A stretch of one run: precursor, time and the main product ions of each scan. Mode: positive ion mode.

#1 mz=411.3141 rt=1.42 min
197.127 (8), 215.142 (17), 285.189 (10), 301.138 (10), 377.324 (9), 393.314 (100), 394.320 (26), 394.339 (9), 395.316 (11), 409.308 (41)

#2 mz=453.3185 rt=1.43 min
239.148 (100), 248.943 (9), 283.178 (12), 316.867 (12), 378.314 (10), 404.923 (12), 436.925 (11), 451.317 (100), 451.347 (10), 451.365 (13)

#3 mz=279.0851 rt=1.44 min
196.002 (35), 201.045 (82), 201.059 (68), 204.970 (17), 206.228 (17), 209.083 (23), 213.030 (16), 219.059 (100), 219.166 (17), 220.037 (23)

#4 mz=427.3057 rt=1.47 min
226.952 (26), 288.914 (21), 331.923 (43), 393.317 (26), 409.307 (27), 411.323 (100), 412.321 (21), 412.329 (23), 425.298 (23), 425.318 (20)

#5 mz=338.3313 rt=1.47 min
198.188 (41), 208.885 (43), 219.212 (46), 252.892 (36), 303.306 (100), 303.339 (29), 304.309 (32), 305.138 (45), 321.306 (36), 321.318 (30)

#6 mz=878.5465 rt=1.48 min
263.237 (5), 264.241 (3), 283.020 (13), 599.504 (100), 599.559 (4), 599.593 (3), 600.507 (39), 601.508 (11), 602.515 (3), 859.511 (2)

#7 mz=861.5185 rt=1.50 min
226.952 (52), 286.985 (20), 329.250 (41), 451.314 (24), 465.217 (27), 560.874 (20), 599.503 (100), 600.494 (22), 600.508 (22), 796.574 (20)

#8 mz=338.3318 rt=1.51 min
198.190 (12), 212.202 (19), 226.216 (12), 268.265 (12), 282.277 (12), 296.296 (14), 303.303 (53), 304.308 (13), 321.315 (100), 322.321 (16)

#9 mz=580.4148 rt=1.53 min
226.948 (28), 258.106 (34), 283.896 (16), 300.897 (24), 330.836 (23), 360.317 (18), 380.335 (17), 408.415 (19), 494.812 (17), 562.419 (100)

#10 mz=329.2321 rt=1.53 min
194.931 (100), 200.977 (22), 204.066 (25), 209.960 (22), 219.114 (25), 229.098 (24), 262.037 (20), 268.954 (25), 271.054 (25), 284.935 (22)

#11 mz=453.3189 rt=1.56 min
239.147 (100), 240.153 (41), 246.952 (14), 273.211 (15), 355.868 (34), 385.174 (20), 395.916 (19), 419.364 (14), 451.317 (96), 451.373 (16)

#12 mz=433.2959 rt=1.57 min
198.908 (14), 211.022 (32), 226.953 (100), 294.883 (22), 305.137 (34), 338.939 (21), 376.996 (16), 396.335 (18), 415.259 (27), 431.350 (50)

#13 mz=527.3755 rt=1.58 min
198.963 (40), 279.937 (22), 327.198 (100), 328.207 (36), 328.212 (27), 331.914 (23), 388.955 (21), 471.387 (20), 481.930 (22), 489.810 (28)

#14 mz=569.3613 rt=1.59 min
226.955 (40), 232.898 (30), 288.929 (21), 316.870 (22), 327.200 (28), 371.228 (100), 372.236 (22), 453.329 (29), 455.837 (21), 562.464 (22)

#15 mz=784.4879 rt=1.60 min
226.954 (6), 263.236 (14), 337.275 (8), 350.267 (8), 599.503 (100), 599.543 (11), 599.577 (6), 599.586 (6), 600.505 (37), 601.505 (5)

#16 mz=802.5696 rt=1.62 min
207.998 (59), 226.951 (49), 575.515 (32), 599.512 (27), 600.513 (32), 784.578 (100), 784.616 (38), 785.585 (44), 799.571 (66), 800.579 (49)

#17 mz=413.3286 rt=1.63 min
220.935 (76), 271.201 (55), 275.889 (57), 278.904 (59), 324.250 (51), 394.322 (68), 395.335 (52), 397.346 (100), 411.328 (59), 413.330 (97)

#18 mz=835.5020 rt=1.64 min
226.950 (39), 461.207 (13), 575.501 (100), 575.535 (16), 576.511 (41), 577.519 (8), 621.485 (8), 741.440 (34), 818.365 (10), 833.568 (10)

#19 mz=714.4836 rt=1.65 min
245.225 (3), 263.237 (11), 337.276 (8), 417.240 (5), 599.505 (100), 599.552 (6), 600.507 (45), 601.513 (10), 697.483 (7), 698.486 (3)

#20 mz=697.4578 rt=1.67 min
196.133 (10), 263.235 (15), 337.271 (13), 338.281 (16), 418.235 (9), 461.205 (20), 511.833 (10), 599.504 (100), 599.585 (10), 600.516 (60)

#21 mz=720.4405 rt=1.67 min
263.233 (37), 337.274 (26), 439.235 (19), 457.237 (23), 599.509 (66), 600.506 (61), 602.514 (29), 621.489 (100), 622.492 (39), 623.489 (21)

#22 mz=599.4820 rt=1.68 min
203.188 (51), 226.952 (84), 268.144 (52), 300.297 (52), 371.154 (68), 416.771 (67), 460.259 (58), 461.205 (100), 465.018 (51), 597.346 (62)

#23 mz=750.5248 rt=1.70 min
226.954 (63), 320.253 (88), 471.159 (60), 496.329 (100), 747.546 (89), 747.571 (46), 748.532 (60), 748.554 (81)

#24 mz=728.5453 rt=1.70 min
259.241 (12), 272.260 (15), 276.269 (100), 277.272 (31), 294.281 (11), 530.496 (20), 548.505 (64), 549.507 (18), 710.559 (90), 711.560 (40)

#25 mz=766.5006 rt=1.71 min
226.952 (76), 288.926 (25), 368.885 (25), 575.512 (53), 576.508 (100), 578.508 (26), 725.422 (26), 750.538 (45), 750.563 (54), 763.532 (33)

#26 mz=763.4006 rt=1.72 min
239.240 (6), 313.277 (5), 337.274 (5), 350.269 (10), 575.505 (100), 575.546 (10), 576.508 (76), 577.513 (25), 760.513 (19), 761.519 (16)

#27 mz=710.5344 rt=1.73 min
226.953 (6), 245.227 (6), 263.238 (20), 276.268 (30), 277.277 (9), 337.270 (9), 337.286 (7), 599.503 (100), 599.562 (6), 600.504 (15)

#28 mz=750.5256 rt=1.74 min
320.256 (99), 320.259 (100), 496.323 (73), 588.502 (40)

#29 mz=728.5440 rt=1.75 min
259.243 (13), 272.259 (12), 276.269 (100), 277.271 (27), 294.279 (13), 530.495 (18), 548.506 (51), 549.508 (23), 710.559 (72), 711.562 (35)

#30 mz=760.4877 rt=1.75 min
239.237 (5), 263.237 (6), 313.272 (6), 337.273 (5), 350.264 (7), 351.275 (2), 575.505 (100), 575.569 (2), 576.510 (41), 577.511 (10)

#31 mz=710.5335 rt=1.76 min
226.955 (29), 276.269 (75), 277.274 (24), 337.280 (20), 461.188 (17), 530.488 (16), 599.494 (100), 599.515 (85), 600.507 (43), 697.470 (16)

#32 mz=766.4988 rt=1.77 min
199.125 (28), 220.953 (23), 226.953 (100), 239.238 (29), 389.915 (31), 575.511 (86), 577.543 (44), 724.674 (26), 750.536 (47), 751.550 (28)

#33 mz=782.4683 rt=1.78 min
207.998 (100), 208.033 (4), 209.000 (3), 226.956 (7), 413.266 (4), 575.505 (21), 576.507 (11), 695.464 (4), 739.443 (5), 780.559 (4)

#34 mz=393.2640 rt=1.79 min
195.121 (65), 197.132 (12), 198.959 (12), 235.149 (18), 249.168 (36), 250.175 (18), 251.179 (22), 305.234 (12), 375.306 (100), 376.310 (32)

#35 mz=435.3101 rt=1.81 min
239.147 (50), 305.142 (61), 338.939 (28), 348.973 (20), 377.917 (25), 391.928 (21), 409.922 (29), 415.294 (22), 433.287 (18), 433.311 (100)

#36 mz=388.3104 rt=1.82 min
201.165 (93), 237.170 (35), 275.893 (35), 279.239 (42), 329.248 (40), 335.283 (32), 353.285 (100), 354.282 (39), 355.076 (32), 371.297 (48)

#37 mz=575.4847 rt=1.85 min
226.955 (100), 263.232 (52), 312.939 (51), 330.814 (41), 336.802 (53), 399.791 (51), 437.141 (58), 471.795 (47), 545.800 (42), 572.913 (41)

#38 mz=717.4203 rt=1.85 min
337.273 (5), 437.204 (50), 437.244 (4), 438.206 (14), 461.205 (100), 462.207 (19), 599.502 (10), 600.527 (7), 601.527 (17), 602.533 (6)

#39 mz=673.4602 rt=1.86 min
226.954 (91), 262.915 (15), 437.210 (13), 443.940 (13), 448.854 (18), 526.840 (13), 575.500 (100), 576.508 (26), 617.245 (17), 651.730 (15)

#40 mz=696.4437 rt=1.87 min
239.239 (16), 433.232 (15), 575.506 (57), 575.525 (26), 575.592 (14), 576.518 (28), 577.503 (17), 597.492 (100), 597.565 (14), 598.494 (41)

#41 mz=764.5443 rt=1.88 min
216.923 (32), 226.952 (100), 524.325 (35), 576.501 (25), 576.508 (35), 584.524 (23), 624.409 (24), 739.426 (29), 746.554 (27), 761.542 (31)

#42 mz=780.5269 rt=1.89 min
226.951 (100), 331.922 (19), 357.133 (20), 437.209 (33), 451.858 (19), 523.167 (20), 733.395 (25), 739.424 (43), 778.563 (27), 778.586 (21)

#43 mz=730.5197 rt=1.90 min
226.951 (100), 450.294 (16), 497.862 (20), 548.504 (19), 551.882 (16), 553.235 (17), 619.837 (22), 636.856 (17), 710.551 (55), 728.508 (16)

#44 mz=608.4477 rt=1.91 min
200.952 (46), 226.951 (100), 228.937 (48), 272.945 (60), 309.271 (78), 336.916 (55), 336.924 (57), 380.806 (56), 486.906 (55), 589.485 (52)

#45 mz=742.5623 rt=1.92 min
276.269 (100), 277.274 (23), 286.276 (13), 294.279 (15), 461.199 (12), 544.510 (15), 562.524 (52), 563.530 (22), 724.571 (63), 725.571 (31)

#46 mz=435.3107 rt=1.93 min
232.913 (26), 239.148 (100), 305.144 (39), 306.140 (32), 323.134 (23), 323.146 (24), 363.925 (21), 381.939 (47), 417.312 (33), 421.316 (21)

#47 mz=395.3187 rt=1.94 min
195.121 (100), 211.148 (31), 253.194 (69), 269.194 (63), 271.205 (35), 293.227 (34), 311.238 (57), 312.239 (36), 377.322 (77), 378.324 (35)

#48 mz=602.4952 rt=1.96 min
200.954 (54), 216.921 (36), 226.953 (100), 331.846 (40), 380.841 (35), 435.328 (39), 466.902 (39), 486.846 (41), 536.843 (65), 536.872 (41)

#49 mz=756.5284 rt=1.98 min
200.953 (25), 226.952 (100), 242.924 (19), 429.352 (18), 504.855 (17), 571.843 (25), 575.507 (31), 620.841 (18), 753.573 (37), 754.584 (53)

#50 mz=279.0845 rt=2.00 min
199.028 (13), 201.047 (100), 203.004 (24), 205.014 (11), 209.083 (10), 219.056 (23), 219.076 (13), 220.935 (15), 221.094 (9), 238.058 (12)

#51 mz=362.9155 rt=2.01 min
226.952 (100), 226.963 (35), 227.050 (22), 230.924 (37), 232.926 (26), 245.868 (21), 303.086 (23), 305.219 (21), 305.241 (21), 307.223 (21)

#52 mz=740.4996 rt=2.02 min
215.139 (3), 226.950 (5), 263.239 (15), 306.279 (10), 337.273 (5), 337.284 (4), 599.504 (100), 599.565 (4), 600.508 (52), 601.515 (8)

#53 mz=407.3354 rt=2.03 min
195.124 (100), 196.133 (28), 197.126 (33), 260.004 (19), 272.944 (25), 272.955 (34), 296.948 (21), 391.292 (23), 405.226 (25), 405.265 (48)

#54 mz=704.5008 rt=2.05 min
226.949 (7), 263.239 (10), 327.290 (7), 438.890 (6), 561.485 (45), 562.490 (11), 589.522 (100), 589.558 (15), 590.525 (45), 702.510 (15)

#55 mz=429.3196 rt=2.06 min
201.942 (21), 226.950 (100), 226.963 (59), 245.154 (21), 290.945 (29), 293.041 (22), 316.873 (31), 331.931 (88), 352.923 (24), 359.953 (32)

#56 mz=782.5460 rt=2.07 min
502.332 (74), 520.344 (100), 599.500 (37), 599.511 (37), 779.591 (80), 780.586 (53)

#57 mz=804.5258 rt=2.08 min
263.237 (14), 465.237 (16), 599.505 (52), 600.511 (24), 621.488 (100), 622.490 (48), 623.496 (8), 745.474 (27), 746.468 (8), 746.490 (13)

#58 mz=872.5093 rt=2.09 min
599.505 (34), 600.510 (14), 621.485 (97), 622.489 (46), 623.500 (9), 745.480 (62), 746.483 (32), 804.556 (100), 805.555 (47), 806.559 (11)

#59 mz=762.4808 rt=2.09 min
263.237 (29), 264.240 (13), 439.222 (36), 599.506 (72), 600.504 (40), 621.489 (100), 622.492 (37), 623.493 (14), 719.465 (25), 741.594 (12)

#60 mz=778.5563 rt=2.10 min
496.326 (35), 502.332 (92), 520.344 (100), 598.516 (28), 599.508 (38)

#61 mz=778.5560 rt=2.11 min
337.275 (38), 496.323 (37), 502.330 (100), 520.344 (79), 599.511 (45)

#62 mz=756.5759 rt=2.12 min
259.243 (11), 276.269 (100), 277.273 (25), 300.291 (16), 558.527 (15), 576.538 (44), 577.539 (20), 738.590 (65), 739.595 (33), 740.593 (11)

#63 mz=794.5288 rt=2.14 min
226.951 (93), 465.251 (34), 599.513 (55), 599.522 (56), 621.482 (48), 622.492 (31), 778.574 (100), 782.564 (71), 784.481 (70), 785.486 (48)

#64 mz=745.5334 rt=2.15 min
200.956 (62), 216.921 (43), 226.950 (75), 226.962 (100), 226.966 (96), 453.331 (42), 467.315 (46), 561.484 (45), 742.528 (56), 743.537 (46)

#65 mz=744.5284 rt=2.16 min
226.951 (100), 226.966 (15), 264.264 (27), 288.926 (28), 461.909 (16), 506.835 (15), 600.504 (21), 600.522 (23), 601.518 (19), 741.507 (26)

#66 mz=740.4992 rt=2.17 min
214.936 (9), 225.127 (18), 226.953 (29), 245.228 (9), 263.235 (18), 312.895 (8), 337.273 (10), 599.509 (100), 599.590 (9), 600.508 (59)

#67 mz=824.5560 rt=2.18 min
226.953 (100), 242.927 (25), 621.490 (29), 622.505 (27), 804.573 (39), 821.506 (33), 821.545 (40), 822.520 (50), 822.568 (25), 822.586 (25)

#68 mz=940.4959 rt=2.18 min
226.951 (53), 621.468 (25), 621.489 (36), 621.510 (22), 622.488 (21), 745.482 (38), 746.490 (29), 747.500 (26), 804.557 (100), 805.559 (39)

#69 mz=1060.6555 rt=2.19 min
226.953 (100), 243.942 (22), 638.621 (91), 638.644 (28), 639.611 (38), 639.652 (15), 745.475 (16), 746.484 (23), 805.573 (16), 898.667 (18)

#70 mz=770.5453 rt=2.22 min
200.952 (24), 226.950 (100), 288.922 (26), 498.900 (17), 599.505 (24), 600.511 (19), 724.830 (19), 767.578 (67), 768.571 (79), 768.588 (71)

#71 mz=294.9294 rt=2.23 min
197.111 (19), 222.967 (22), 225.052 (19), 226.954 (100), 227.953 (20), 229.982 (19), 239.005 (24), 249.071 (19), 279.161 (20), 293.253 (19)

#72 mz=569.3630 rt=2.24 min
226.948 (80), 226.952 (100), 270.960 (32), 288.919 (37), 371.221 (52), 385.876 (39), 388.925 (35), 436.863 (37), 470.904 (61), 512.834 (42)

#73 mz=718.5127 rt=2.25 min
263.238 (9), 337.275 (5), 341.310 (11), 421.272 (5), 575.505 (22), 576.518 (8), 603.536 (100), 603.588 (5), 604.541 (52), 605.546 (7)

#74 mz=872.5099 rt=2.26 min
226.952 (61), 242.925 (17), 275.117 (24), 465.238 (29), 621.487 (77), 666.646 (29), 745.473 (27), 767.451 (25), 804.554 (100), 805.556 (45)

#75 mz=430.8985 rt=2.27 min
226.951 (100), 234.929 (17), 314.919 (9), 325.245 (9), 355.931 (14), 362.873 (15), 368.935 (10), 371.170 (8), 385.311 (10), 392.183 (8)

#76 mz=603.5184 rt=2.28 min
216.925 (59), 226.950 (100), 242.927 (48), 288.915 (46), 308.891 (47), 398.897 (54), 415.257 (55), 468.871 (46), 521.289 (50), 535.156 (57)

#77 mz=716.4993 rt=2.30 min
239.237 (4), 263.237 (4), 306.281 (4), 337.276 (4), 575.504 (100), 575.588 (3), 576.509 (43), 577.511 (8), 603.537 (14), 604.538 (4)

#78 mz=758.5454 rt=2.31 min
226.953 (49), 301.214 (55), 415.229 (30), 439.220 (100), 480.253 (24), 496.341 (33), 504.243 (54), 504.264 (23), 505.245 (28)

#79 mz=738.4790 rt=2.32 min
226.954 (29), 263.236 (28), 415.224 (20), 439.223 (32), 575.508 (100), 575.541 (23), 576.506 (63), 597.488 (88), 598.485 (39), 599.499 (18)

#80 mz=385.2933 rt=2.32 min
245.227 (53), 246.233 (100), 246.245 (34), 248.949 (44), 264.236 (45), 264.249 (73), 286.929 (64), 335.067 (56), 338.344 (65), 383.335 (37)

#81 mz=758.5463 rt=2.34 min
439.216 (54), 496.340 (100), 498.373 (37), 502.329 (55)

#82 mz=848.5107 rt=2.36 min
226.953 (23), 575.498 (43), 576.498 (24), 597.487 (100), 598.490 (50), 721.479 (69), 722.474 (20), 760.484 (27), 780.557 (96), 781.563 (59)

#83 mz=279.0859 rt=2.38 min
201.046 (100), 203.001 (27), 219.053 (72), 219.076 (14), 220.040 (30), 226.900 (16), 233.070 (14), 249.112 (16), 250.220 (17), 276.928 (14)

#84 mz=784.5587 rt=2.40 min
226.949 (7), 245.225 (2), 504.355 (2), 598.487 (4), 780.559 (3), 781.531 (4), 781.563 (9), 782.571 (100), 782.624 (6), 782.648 (5)

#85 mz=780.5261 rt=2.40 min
226.951 (75), 502.331 (18), 522.355 (19), 575.506 (100), 576.507 (42), 597.483 (75), 597.507 (25), 598.487 (36), 721.475 (21), 778.575 (18)

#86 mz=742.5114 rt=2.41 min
226.951 (24), 256.959 (8), 263.239 (14), 575.522 (21), 576.505 (14), 601.514 (100), 601.526 (77), 602.526 (45), 603.531 (11), 604.522 (9)

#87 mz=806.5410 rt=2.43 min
226.950 (100), 362.924 (38), 601.520 (99), 602.522 (47), 623.499 (91), 624.512 (43), 747.507 (41), 804.528 (44), 804.552 (97), 806.535 (79)

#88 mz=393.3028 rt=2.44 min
195.123 (20), 209.134 (27), 211.162 (11), 224.156 (21), 235.148 (10), 253.160 (43), 254.157 (11), 267.173 (26), 268.183 (100), 269.189 (28)

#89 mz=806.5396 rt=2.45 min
200.948 (21), 226.954 (100), 415.293 (60), 601.521 (84), 602.516 (34), 621.475 (34), 621.493 (22), 623.499 (92), 624.500 (52), 804.553 (97)

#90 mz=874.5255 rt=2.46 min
198.955 (20), 226.954 (100), 601.522 (32), 623.501 (95), 625.499 (22), 747.499 (44), 805.555 (26), 806.575 (60), 807.578 (40), 872.526 (20)

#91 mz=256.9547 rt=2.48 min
195.037 (64), 201.045 (60), 207.102 (62), 213.171 (52), 226.190 (58), 231.894 (56), 234.965 (56), 240.099 (100), 245.048 (58), 255.128 (66)

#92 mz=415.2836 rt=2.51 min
226.942 (51), 278.910 (51), 281.907 (52), 288.856 (47), 301.145 (49), 317.946 (49), 331.921 (49), 378.312 (81), 413.264 (94), 413.279 (100)

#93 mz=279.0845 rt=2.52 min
201.046 (100), 202.049 (10), 202.070 (12), 203.006 (15), 209.134 (8), 214.933 (10), 219.056 (73), 219.083 (9), 223.006 (9), 241.096 (8)

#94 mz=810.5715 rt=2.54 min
216.927 (23), 226.949 (100), 226.976 (21), 242.926 (31), 415.305 (24), 638.874 (20), 764.821 (20), 776.599 (19), 807.567 (24), 808.578 (28)

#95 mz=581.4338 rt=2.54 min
226.952 (23), 301.212 (100), 301.248 (8), 302.219 (19), 303.230 (41), 322.978 (6), 331.847 (8), 377.904 (6), 566.550 (7), 578.498 (6)

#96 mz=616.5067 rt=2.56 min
226.951 (100), 242.922 (52), 242.933 (43), 270.976 (49), 294.934 (40), 298.952 (45), 362.921 (37), 410.885 (40), 481.892 (37), 565.915 (38)

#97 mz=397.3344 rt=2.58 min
199.149 (16), 203.143 (14), 217.158 (17), 253.197 (30), 271.206 (35), 309.259 (13), 313.254 (20), 363.305 (13), 379.336 (100), 380.341 (35)

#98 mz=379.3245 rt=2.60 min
197.133 (26), 213.162 (28), 225.167 (16), 253.195 (73), 254.199 (17), 254.205 (16), 295.242 (24), 309.259 (48), 310.263 (15), 377.321 (100)

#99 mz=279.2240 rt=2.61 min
199.034 (24), 201.046 (100), 202.049 (31), 202.993 (42), 203.076 (38), 217.118 (23), 219.055 (88), 219.074 (35), 220.059 (27), 241.950 (21)

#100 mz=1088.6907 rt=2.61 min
226.953 (2), 666.642 (100), 666.727 (3), 666.742 (3), 667.643 (49), 668.647 (11), 926.674 (23), 926.717 (4), 927.681 (11), 928.673 (3)
